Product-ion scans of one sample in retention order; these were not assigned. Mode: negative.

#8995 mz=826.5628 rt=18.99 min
(728.1630;52)
(470.8757;57)
(320.1371;52)
(302.1886;100)
(118.0253;45)
(61.0005;84)

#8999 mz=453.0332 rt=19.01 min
(453.0342;100)
(213.0145;43)
(143.0110;19)
(123.1564;11)
(97.0927;11)
(59.0667;9)

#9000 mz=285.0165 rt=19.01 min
(264.9904;15)
(257.0687;11)
(257.0213;100)
(244.9848;19)
(203.1003;11)
(193.9362;10)
(162.1492;11)
(70.9606;10)
(68.8905;11)
(56.9271;11)

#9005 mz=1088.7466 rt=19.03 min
(1088.7374;53)
(414.8841;28)
(256.2008;40)
(197.1287;100)
(186.1230;31)
(155.0817;41)
(143.1178;32)
(129.1336;27)

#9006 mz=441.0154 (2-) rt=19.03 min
(441.0172;100)
(357.3498;8)
(295.0105;9)
(261.4291;7)
(214.1547;8)
(149.5649;7)
(149.5518;7)
(123.9373;8)
(103.6213;7)
(68.0807;6)
(61.0044;14)

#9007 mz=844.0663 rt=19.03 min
(604.2947;100)
(359.2513;91)
(238.0421;81)
(63.9114;90)

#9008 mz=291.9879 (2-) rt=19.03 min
(526.7031;5)
(495.5321;6)
(319.3185;5)
(291.9879;100)
(239.6852;4)
(228.0254;69)
(217.3180;10)
(217.2926;8)
(206.9513;4)
(188.8188;4)
(150.4258;5)
(107.0330;4)
(82.9198;4)
(65.2604;4)
(62.0444;4)
(60.7098;5)
(59.1011;4)
(53.5748;4)

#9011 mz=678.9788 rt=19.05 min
(525.7966;16)
(264.7733;16)
(198.0475;20)
(166.9917;100)
(61.0010;36)

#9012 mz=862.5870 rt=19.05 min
(648.9798;27)
(629.7677;22)
(294.7396;29)
(217.0229;100)
(121.0638;24)

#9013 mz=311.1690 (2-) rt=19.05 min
(311.1685;100)
(290.9860;5)
(264.2844;2)
(254.8815;2)
(217.0136;11)
(184.0176;3)
(183.0110;10)
(154.9590;2)
(148.4290;2)
(136.9092;3)
(106.6727;2)
(86.5840;2)
(60.7253;4)
(59.8434;2)
(52.7986;2)

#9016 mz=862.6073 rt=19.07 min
(703.5781;55)
(357.3720;40)
(73.0700;41)
(61.0049;100)

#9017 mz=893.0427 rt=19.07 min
(722.6932;100)
(325.9298;93)
(246.7081;83)
(172.0623;86)
(158.6791;87)
(78.5017;80)
(66.3194;94)

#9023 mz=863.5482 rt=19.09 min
(688.7262;47)
(391.1047;47)
(319.9149;48)
(213.0136;80)
(147.8552;45)
(61.0016;100)

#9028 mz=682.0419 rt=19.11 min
(682.0386;49)
(467.5108;35)
(453.0307;100)
(261.0347;33)
(217.9046;75)
(217.8825;74)
(213.0120;60)
(191.8049;38)
(150.1398;37)

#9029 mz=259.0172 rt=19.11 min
(259.0172;100)
(257.0044;2)
(239.0137;7)
(231.0241;1)
(213.0138;25)
(211.0155;3)
(192.9884;2)
(163.0176;2)
(154.9904;1)
(143.0105;10)
(61.0055;2)
(61.0026;2)
(60.9905;1)

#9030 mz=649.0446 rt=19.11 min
(649.0422;100)
(435.0184;36)
(407.1035;18)
(353.6673;19)
(339.8541;17)
(218.8231;53)
(167.8045;16)
(52.0530;15)

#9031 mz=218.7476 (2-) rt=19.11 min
(202.3337;22)
(199.0001;32)
(198.9818;100)
(190.9877;48)
(185.2978;22)
(178.9923;32)
(170.9865;24)
(120.4919;25)
(100.1115;25)
(96.3265;24)
(89.9347;24)
(89.0228;29)
(81.7541;23)
(60.6541;35)

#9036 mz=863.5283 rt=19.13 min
(645.3730;61)
(213.0144;100)
(139.1255;54)
(108.0247;53)
(61.0022;68)

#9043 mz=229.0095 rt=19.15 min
(229.0094;100)

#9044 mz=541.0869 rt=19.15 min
(500.3727;21)
(497.0957;100)
(383.4448;22)
(359.4141;22)
(213.0134;94)
(116.8632;19)
(85.0623;21)
(61.0053;45)

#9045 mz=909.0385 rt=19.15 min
(635.9693;85)
(351.6106;100)
(205.6503;100)
(148.9334;90)

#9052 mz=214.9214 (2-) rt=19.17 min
(217.1477;100)
(197.1180;38)
(195.0053;29)
(194.9874;85)
(186.8976;86)
(166.9924;35)
(125.8725;60)
(122.8934;84)
(95.0556;25)
(78.9395;25)
(60.7188;32)

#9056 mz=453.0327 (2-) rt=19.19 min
(453.0348;100)
(302.1938;16)
(215.5812;37)
(215.5557;53)
(213.0143;46)
(190.5871;12)
(143.0110;34)
(82.5978;12)
(71.6119;13)
(60.8418;11)
(59.4215;11)

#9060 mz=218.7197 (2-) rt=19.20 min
(199.0003;44)
(198.9822;100)
(190.9879;43)
(178.9921;43)
(170.9861;26)
(155.3680;21)
(130.9919;22)
(119.8052;26)
(89.0227;25)
(72.0335;21)
(66.4977;20)
(60.7121;31)
(54.2558;22)

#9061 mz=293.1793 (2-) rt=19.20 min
(293.1793;100)
(252.0989;3)
(229.0283;6)
(217.2941;5)
(193.1594;3)
(178.8569;2)
(100.9236;2)
(99.2235;2)
(96.9590;48)
(71.1761;2)
(61.1225;2)
(60.7116;3)

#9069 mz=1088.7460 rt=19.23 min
(907.4468;47)
(302.2356;81)
(289.3403;46)
(197.1292;100)
(186.1246;54)
(157.1335;46)
(155.0817;87)
(143.1195;49)
(132.0612;48)
(123.8345;39)
(101.0707;58)

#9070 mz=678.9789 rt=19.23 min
(327.6737;19)
(281.0073;18)
(259.7308;16)
(247.2490;17)
(224.7884;17)
(216.8969;17)
(193.0339;16)
(166.9920;100)
(52.9598;19)

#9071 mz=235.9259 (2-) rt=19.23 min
(230.2799;32)
(218.0913;75)
(218.0702;43)
(146.9379;72)
(136.8619;33)
(116.5321;35)
(103.9190;100)
(98.2957;39)
(87.9246;36)
(81.1111;34)
(62.3503;30)
(60.6794;49)
(59.0417;32)

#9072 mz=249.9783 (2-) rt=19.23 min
(169.5149;35)
(160.9896;75)
(143.8412;42)
(120.8844;38)
(120.4803;35)
(119.1607;34)
(103.9191;56)
(83.8939;36)
(74.9229;44)
(70.1132;37)
(61.0057;100)

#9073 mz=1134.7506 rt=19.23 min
(1099.8688;91)
(883.7427;77)
(705.2180;100)
(538.0524;68)
(287.9399;65)
(251.2593;61)
(182.0626;71)
(134.0559;57)

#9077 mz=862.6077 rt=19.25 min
(729.9024;46)
(725.0971;42)
(217.0300;100)
(161.0534;41)
(121.0694;42)

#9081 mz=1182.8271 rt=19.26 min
(1083.7725;41)
(911.2517;31)
(808.8764;34)
(706.1131;43)
(302.2368;100)
(300.1060;31)
(276.8697;33)
(108.0767;30)
(104.9814;29)

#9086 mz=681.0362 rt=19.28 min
(681.0414;100)
(452.0375;28)
(280.6933;31)
(61.0052;39)
(61.0021;24)

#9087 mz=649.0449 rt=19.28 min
(649.0455;100)
(435.0213;22)
(302.2393;18)
(195.9875;13)
(61.0054;15)
(61.0021;21)
(55.0208;13)

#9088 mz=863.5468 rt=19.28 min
(629.2260;63)
(485.9549;66)
(306.2571;65)
(213.0133;100)
(110.1377;63)
(67.0345;60)

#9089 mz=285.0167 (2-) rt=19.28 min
(302.2005;13)
(302.0346;12)
(273.2340;11)
(264.9883;23)
(257.0219;100)
(244.9837;20)
(217.4154;41)
(216.9893;15)
(108.9563;11)
(64.1379;11)
(60.7056;18)

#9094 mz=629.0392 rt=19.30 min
(629.0365;100)
(443.3789;12)
(394.2123;13)
(262.8457;14)
(216.0796;14)
(214.7919;31)
(214.7667;92)
(102.9518;12)
(61.0042;23)
(57.8911;13)

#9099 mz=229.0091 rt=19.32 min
(229.0091;100)

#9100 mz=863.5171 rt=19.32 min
(470.1063;50)
(213.0142;96)
(149.1502;45)
(63.0645;52)
(61.0044;100)

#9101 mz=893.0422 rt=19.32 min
(651.0240;94)
(332.2364;79)
(214.2664;100)
(159.1537;86)
(151.8903;96)

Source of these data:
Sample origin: Mus musculus
Instrument: Thermo Q Exactive HF-X Orbitrap
Genotype: wild type
Material: liver
Strain: C57BL/6J
Method: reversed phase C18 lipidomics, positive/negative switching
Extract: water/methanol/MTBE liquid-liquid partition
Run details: experimental factor(s): p53 +/+
Data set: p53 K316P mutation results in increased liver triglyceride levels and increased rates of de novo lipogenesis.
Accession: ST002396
